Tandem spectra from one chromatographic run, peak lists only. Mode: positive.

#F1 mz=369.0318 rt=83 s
<Mz>263.043 279.038 280.004 281.052 282.018 289.057 303.036 321.031 349.025 367.036</Mz>
<rel_int>7 5 15 4 4 17 14 19 52 100</rel_int>

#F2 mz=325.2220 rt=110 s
<Mz>83.022 128.053 146.027 172.043 190.032 222.183 265.188 325.223</Mz>
<rel_int>19 10 11 19 17 13 100 63</rel_int>

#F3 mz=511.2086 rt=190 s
<Mz>135.044 136.048 177.091 178.094 217.043 218.046 261.184 262.188 279.142 280.144 345.172 481.171</Mz>
<rel_int>11 5 11 10 100 60 14 11 23 20 9 17</rel_int>

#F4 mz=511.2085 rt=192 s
<Mz>135.044 177.091 217.043 261.185 279.141 344.167 480.163</Mz>
<rel_int>11 20 100 19 34 9 13</rel_int>

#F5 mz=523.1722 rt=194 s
<Mz>217.043 219.988 313.046 341.078 395.051 409.066 424.091 453.094 495.177 523.171</Mz>
<rel_int>40 5 5 7 13 5 12 4 100 37</rel_int>

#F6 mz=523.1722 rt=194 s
<Mz>136.135 217.043 218.045 268.166 396.055 425.095 474.277 479.472 496.179</Mz>
<rel_int>4 30 10 5 7 6 5 5 100</rel_int>

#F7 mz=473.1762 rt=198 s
<Mz>216.049 236.997 241.053 248.998 250.006 255.069 259.246 263.014 276.021 339.091 347.108 374.058 437.200 473.175</Mz>
<rel_int>5 6 6 12 32 18 5 55 33 36 37 20 33 100</rel_int>

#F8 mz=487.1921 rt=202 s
<Mz>165.091 215.864 230.060 243.068 251.014 253.010 263.013 264.021 269.083 277.029 290.035 291.044 291.956 297.115 319.039 333.090 335.090 373.050 381.136 441.910 451.214 487.188</Mz>
<rel_int>5 3 3 3 21 6 27 26 12 39 20 3 3 5 3 32 3 3 30 3 37 100</rel_int>

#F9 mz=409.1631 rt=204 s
<Mz>252.003 265.010 391.152 409.162</Mz>
<rel_int>41 24 100 53</rel_int>

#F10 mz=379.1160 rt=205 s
<Mz>225.044 252.003 253.010 259.008 260.012 265.011 279.027 303.026 317.042 318.047 361.105 379.115</Mz>
<rel_int>3 14 1 3 3 13 8 3 3 1 29 100</rel_int>

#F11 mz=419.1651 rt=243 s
<Mz>113.870 181.994 250.005 263.014 274.007 277.030 284.172 289.009 419.164</Mz>
<rel_int>1 1 14 13 1 2 2 12 100</rel_int>

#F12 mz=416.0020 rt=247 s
<Mz>120.044 147.117 175.111 258.989 259.998 261.995 283.169 296.963 339.233 378.028 379.036 416.002</Mz>
<rel_int>2 2 2 8 29 3 19 22 2 7 3 100</rel_int>

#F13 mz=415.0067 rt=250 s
<Mz>120.044 250.005 256.993 257.997 258.990 259.004 259.994 261.001 262.188 279.141 280.144 294.967 295.969 377.033 378.042 379.030 380.039 415.007</Mz>
<rel_int>1 1 5 10 4 3 12 5 1 3 6 4 10 12 2 14 1 100</rel_int>

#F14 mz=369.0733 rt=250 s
<Mz>289.052 291.048 315.026 326.018 327.026 353.042 369.073</Mz>
<rel_int>12 11 4 89 20 4 100</rel_int>

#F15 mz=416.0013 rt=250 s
<Mz>120.045 258.990 259.998 260.984 261.993 269.953 281.139 283.169 296.963 378.027 379.035 380.027 416.001</Mz>
<rel_int>1 23 14 3 2 1 1 1 13 21 2 4 100</rel_int>

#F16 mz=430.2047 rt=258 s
<Mz>152.033 178.032 179.035 180.027</Mz>
<rel_int>5 48 43 100</rel_int>

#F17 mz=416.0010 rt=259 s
<Mz>120.044 258.987 259.998 261.992 295.969 296.962 378.026 379.036 388.008 416.002</Mz>
<rel_int>3 2 16 2 2 30 2 1 2 100</rel_int>

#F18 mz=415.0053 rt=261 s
<Mz>120.044 258.001 259.004 259.997 261.001 294.966 295.969 387.012 415.007</Mz>
<rel_int>2 4 7 5 8 13 24 2 100</rel_int>

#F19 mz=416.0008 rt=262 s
<Mz>120.044 259.997 261.003 261.993 296.963 297.967 298.960 381.035 390.006</Mz>
<rel_int>6 7 15 56 14 30 100 5 5</rel_int>

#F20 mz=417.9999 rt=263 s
<Mz>120.044 261.004 261.992 262.997 297.967 298.960 299.962 381.028 382.036 391.005</Mz>
<rel_int>8 6 35 59 16 63 100 5 8 7</rel_int>

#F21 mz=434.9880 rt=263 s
<Mz>212.232 252.004 265.011 269.794 434.992</Mz>
<rel_int>5 11 9 5 100</rel_int>

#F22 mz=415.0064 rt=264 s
<Mz>120.044 258.000 259.004 259.997 261.001 294.966 295.969 387.012 415.007</Mz>
<rel_int>2 4 6 4 7 12 24 1 100</rel_int>

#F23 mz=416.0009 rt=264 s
<Mz>120.044 258.987 259.998 261.993 295.971 296.963 388.006 416.001</Mz>
<rel_int>2 1 17 2 2 33 2 100</rel_int>

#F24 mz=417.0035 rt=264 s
<Mz>120.044 259.997 261.001 262.996 296.963 297.966 380.038 389.008 417.004</Mz>
<rel_int>2 7 13 2 13 23 1 1 100</rel_int>

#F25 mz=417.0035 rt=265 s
<Mz>120.044 259.997 261.003 261.993 296.963 297.966 298.960 381.034 390.006</Mz>
<rel_int>7 7 13 52 13 33 100 5 6</rel_int>

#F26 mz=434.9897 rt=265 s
<Mz>80.086 131.085 252.001 417.167 434.992</Mz>
<rel_int>2 13 4 3 100</rel_int>

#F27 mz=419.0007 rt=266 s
<Mz>120.044 121.048 261.002 261.993 262.997 296.962 297.967 298.959 299.963 391.005 419.002</Mz>
<rel_int>1 1 1 8 11 1 3 12 17 1 100</rel_int>

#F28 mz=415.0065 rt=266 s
<Mz>120.044 258.000 259.004 259.997 261.001 294.966 295.969 387.012 415.007</Mz>
<rel_int>1 4 6 4 7 13 23 1 100</rel_int>

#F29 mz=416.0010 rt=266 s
<Mz>120.044 258.987 259.998 261.993 295.970 296.963 388.006 416.002</Mz>
<rel_int>2 1 16 2 2 32 1 100</rel_int>

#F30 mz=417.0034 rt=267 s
<Mz>120.044 259.997 261.001 262.996 296.963 297.966 380.037 389.009 417.004</Mz>
<rel_int>2 7 12 1 12 23 1 1 100</rel_int>

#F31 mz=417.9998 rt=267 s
<Mz>120.044 259.997 261.003 261.993 296.963 297.966 298.960 390.005 418.001</Mz>
<rel_int>2 2 3 12 3 7 23 1 100</rel_int>

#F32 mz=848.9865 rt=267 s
<Mz>414.008 433.989 434.993 435.985 436.988 437.984</Mz>
<rel_int>4 28 5 100 5 25</rel_int>

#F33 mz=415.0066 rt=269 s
<Mz>120.044 178.031 258.001 259.004 259.997 261.001 294.966 295.970 387.012 415.007</Mz>
<rel_int>1 1 3 5 4 6 11 20 1 100</rel_int>

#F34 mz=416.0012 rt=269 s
<Mz>120.044 259.998 261.993 295.971 296.963 416.002</Mz>
<rel_int>2 17 2 2 31 100</rel_int>

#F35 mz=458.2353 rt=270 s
<Mz>120.044 190.032 191.035 274.188 427.213</Mz>
<rel_int>8 100 62 5 18</rel_int>

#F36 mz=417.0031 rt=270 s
<Mz>120.044 259.997 261.001 262.997 296.963 297.966 380.037 389.010 417.004</Mz>
<rel_int>1 6 11 1 11 21 1 1 100</rel_int>

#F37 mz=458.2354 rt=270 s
<Mz>120.044 190.032 191.035 192.027 273.184 428.210</Mz>
<rel_int>14 51 48 100 7 26</rel_int>

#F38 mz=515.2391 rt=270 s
<Mz>100.021 175.086 176.090 187.086 188.090 190.032 191.035 221.074 222.077</Mz>
<rel_int>5 100 50 11 7 100 52 15 9</rel_int>

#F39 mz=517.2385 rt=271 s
<Mz>175.086 176.090 177.092 187.086 190.032 191.035 192.027 221.074 223.069</Mz>
<rel_int>100 20 7 11 59 20 37 11 7</rel_int>

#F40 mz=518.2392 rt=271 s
<Mz>100.022 175.086 176.090 177.092 187.086 188.090 190.032 191.035 192.027 193.031 221.074 221.153 222.078 223.069 224.073</Mz>
<rel_int>4 100 62 9 11 7 54 36 41 24 9 4 8 8 5</rel_int>

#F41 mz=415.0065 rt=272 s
<Mz>120.044 258.000 259.004 259.997 261.001 294.966 295.969 387.012 415.007</Mz>
<rel_int>1 3 6 4 6 12 24 1 100</rel_int>

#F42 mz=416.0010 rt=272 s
<Mz>120.044 258.987 259.998 261.993 295.970 296.963 388.007 416.002</Mz>
<rel_int>2 1 14 2 2 27 1 100</rel_int>

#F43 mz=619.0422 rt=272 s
<Mz>120.044 163.021 178.031 190.032 291.961 326.980 412.007 424.007 440.002 441.009 446.017 565.056 601.032</Mz>
<rel_int>31 11 4 100 6 5 18 10 35 40 15 16 86</rel_int>

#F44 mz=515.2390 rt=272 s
<Mz>175.086 187.086 190.032 221.074 221.154</Mz>
<rel_int>98 12 100 16 5</rel_int>

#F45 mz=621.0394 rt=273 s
<Mz>120.044 163.022 178.033 190.032 192.028 293.959 414.002 426.000 441.999 443.007 446.016 448.014 457.977 565.055 567.052 603.029</Mz>
<rel_int>33 10 4 100 6 4 13 9 38 37 5 8 5 9 10 78</rel_int>

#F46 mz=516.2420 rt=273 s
<Mz>100.021 175.086 176.090 187.086 188.090 190.032 191.035 221.074 221.154 222.078</Mz>
<rel_int>5 100 51 11 6 96 52 15 4 10</rel_int>

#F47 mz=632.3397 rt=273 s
<Mz>120.044 123.044 137.005 160.052 161.059 173.060 175.063 176.070 190.032 193.031 201.091 231.137 244.145 260.164 272.177 277.125 288.195 305.156 362.175 379.137 390.206 396.162 424.193</Mz>
<rel_int>42 4 68 7 6 29 9 17 66 7 32 6 19 20 28 21 9 7 15 5 8 100 65</rel_int>

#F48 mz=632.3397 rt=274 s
<Mz>120.044 121.047 137.005 138.009 160.052 173.059 174.063 175.062 176.070 190.032 191.035 193.032 201.091 202.094 244.146 245.149 260.164 261.168 272.176 273.180 277.125 278.128 362.175 363.178 396.162 397.165 424.193 425.196</Mz>
<rel_int>40 8 70 16 7 26 8 9 14 68 25 8 30 13 17 12 20 13 23 15 16 12 8 13 60 100 35 73</rel_int>

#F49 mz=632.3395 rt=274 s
<Mz>120.044 121.048 137.006 138.009 139.001 173.060 174.063 175.062 176.070 190.032 191.035 192.027 201.091 202.094 230.027 244.146 245.149 260.164 261.167 272.177 273.179 278.129 279.122 396.162 397.166 398.164 425.197 426.194</Mz>
<rel_int>69 17 58 27 48 37 16 16 24 63 38 35 41 20 14 23 12 33 16 31 19 14 12 29 69 100 41 78</rel_int>

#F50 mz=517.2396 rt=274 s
<Mz>175.086 176.090 177.092 187.086 190.032 191.035 192.027 221.074 221.154 223.069</Mz>
<rel_int>100 20 7 10 59 20 37 10 4 7</rel_int>

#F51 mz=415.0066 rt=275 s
<Mz>120.044 258.000 259.004 259.997 261.001 294.966 295.969 387.012 415.007</Mz>
<rel_int>1 4 6 4 7 13 23 1 100</rel_int>

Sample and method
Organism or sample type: Pseudomonas
Instrument: Q Exactive
Sample: fraction: 21; method: collision energy 40
Dataset: Fractions Pseudomonas
MassIVE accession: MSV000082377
